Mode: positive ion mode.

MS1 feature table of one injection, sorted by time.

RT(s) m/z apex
975 672.595 3.4e1
975 484.470 2.5e1
975 693.648 1.6e1
975 182.192 1.5e1
976 550.499 5.9e1
976 633.108 2.9e1
976 623.577 2.8e1
976 301.140 2.3e1
976 587.477 2.3e1
976 684.592 1.9e1
976 632.566 6.4e1
976 441.290 3.9e1
976 525.488 2.7e1
976 716.646 2.6e1
976 575.498 2.5e1
976 471.295 2.4e1
976 655.576 1.5e1
977 630.557 5.2e1
977 577.509 4.2e1
977 522.469 3.8e1
977 595.562 3.6e1
977 427.285 3.1e1
977 561.472 2.6e1
977 611.583 2.6e1
977 780.492 2.0e1
977 186.145 1.5e1
977 744.649 1.4e1
977 612.467 1.9e1
977 112.519 1.5e1
978 568.536 6.1e1
978 636.605 5.8e1
978 567.532 4.1e1
978 560.478 3.9e1
978 184.983 3.7e1
978 319.286 2.8e1
978 551.495 2.6e1
978 675.588 2.0e1
978 558.468 1.9e1
978 582.561 6.7e1
978 588.515 4.2e1
978 690.641 3.7e1
978 614.522 3.2e1
978 601.502 2.7e1
978 558.455 1.9e1
978 531.444 1.8e1
978 668.562 1.6e1
979 579.527 4.3e1
979 563.499 3.4e1
979 586.490 3.0e1
979 102.132 2.4e1
979 626.502 1.8e1
979 507.438 1.7e1
979 568.546 5.8e1
979 605.543 4.0e1
979 630.546 3.9e1
979 146.982 3.4e1
979 603.515 3.1e1
979 397.267 2.4e1
980 552.517 7.0e1
980 574.489 4.6e1
980 648.598 5.6e1
980 660.593 4.9e1
980 664.627 4.7e1
980 510.476 3.3e1
980 141.001 2.2e1
980 383.263 1.7e1
980 927.175 1.6e1
980 509.448 1.5e1
980 113.020 1.2e1
981 622.586 7.0e1
981 658.565 4.2e1
981 427.269 2.9e1
981 100.512 2.6e1
981 597.574 2.4e1
981 585.469 2.1e1
981 673.594 2.0e1
981 513.482 1.5e1
981 620.576 6.5e1
981 618.541 5.4e1
981 621.573 4.6e1
981 532.463 2.4e1
981 482.440 2.1e1
981 433.207 1.3e1
982 674.602 3.8e1
982 265.958 2.8e1
982 546.473 2.8e1
982 693.661 1.7e1
982 406.314 1.4e1
982 564.510 7.2e1
982 524.476 5.2e1
982 522.462 3.8e1
982 577.497 3.4e1
982 515.320 2.6e1
982 419.285 1.9e1
982 882.547 1.8e1
983 560.474 3.7e1
983 637.600 3.3e1
983 226.945 3.1e1
983 642.542 2.1e1
983 102.092 1.9e1
983 715.616 1.7e1
983 145.954 1.2e1
983 568.537 6.3e1
983 664.622 5.0e1
983 837.520 4.4e1
983 579.521 3.6e1
983 526.494 3.6e1
983 589.498 3.4e1
983 243.884 2.3e1
983 532.445 2.2e1
983 714.649 1.9e1
984 650.615 6.7e1
984 646.583 4.8e1
984 548.485 4.4e1
984 565.504 3.8e1
984 603.526 3.3e1
984 623.590 3.2e1
984 583.555 2.9e1
984 129.993 2.5e1
984 506.423 2.4e1
984 622.578 7.4e1
984 604.538 6.9e1
984 554.524 5.5e1
984 676.628 3.7e1
984 635.582 3.2e1
984 215.123 2.9e1
984 512.490 2.7e1
984 136.022 1.4e1
984 105.963 1.3e1
985 613.140 7.1e1
985 144.986 6.9e1
985 636.597 6.4e1
985 553.517 3.4e1
985 601.504 3.1e1
985 600.500 3.0e1
985 705.625 2.1e1
985 618.554 7.5e1
985 676.616 4.7e1
985 625.162 4.5e1
985 441.293 4.1e1
985 793.507 4.0e1
985 143.964 3.4e1
985 651.604 3.2e1
985 937.505 1.9e1
985 643.542 1.8e1
985 391.259 1.6e1
986 615.104 5.5e1
986 630.544 4.8e1
986 638.179 4.7e1
986 626.158 3.8e1
986 617.542 3.5e1
986 639.177 3.2e1
986 701.620 1.5e1
986 712.618 1.5e1
986 674.617 3.2e1
986 508.451 3.0e1
986 670.578 2.9e1
986 668.569 2.4e1
986 643.569 2.0e1
986 492.416 1.6e1
987 590.524 6.7e1
987 712.633 2.5e1
987 570.560 2.4e1
987 640.169 2.3e1
987 746.689 1.5e1
987 624.155 7.2e1
987 604.530 6.6e1
987 632.571 5.4e1
987 588.503 5.1e1
987 526.499 3.8e1
987 574.483 3.8e1
987 577.506 3.2e1
987 511.466 2.3e1
987 587.500 2.3e1
987 677.634 2.3e1
987 170.101 1.7e1
987 622.402 1.5e1
987 599.475 1.5e1
987 391.270 1.4e1
988 582.554 5.9e1
988 550.493 5.5e1
988 660.592 4.9e1
988 686.601 3.6e1
988 619.557 3.1e1
988 140.998 1.9e1
988 745.520 1.7e1
988 622.586 6.4e1
988 662.607 5.0e1
988 494.443 2.2e1
989 813.456 5.9e1
989 632.556 5.3e1
989 652.638 3.4e1
989 688.621 3.3e1
989 555.530 2.0e1
989 217.108 1.5e1
989 616.527 4.4e1
989 705.457 4.4e1
989 510.470 3.6e1
989 690.629 3.4e1
989 614.510 3.1e1
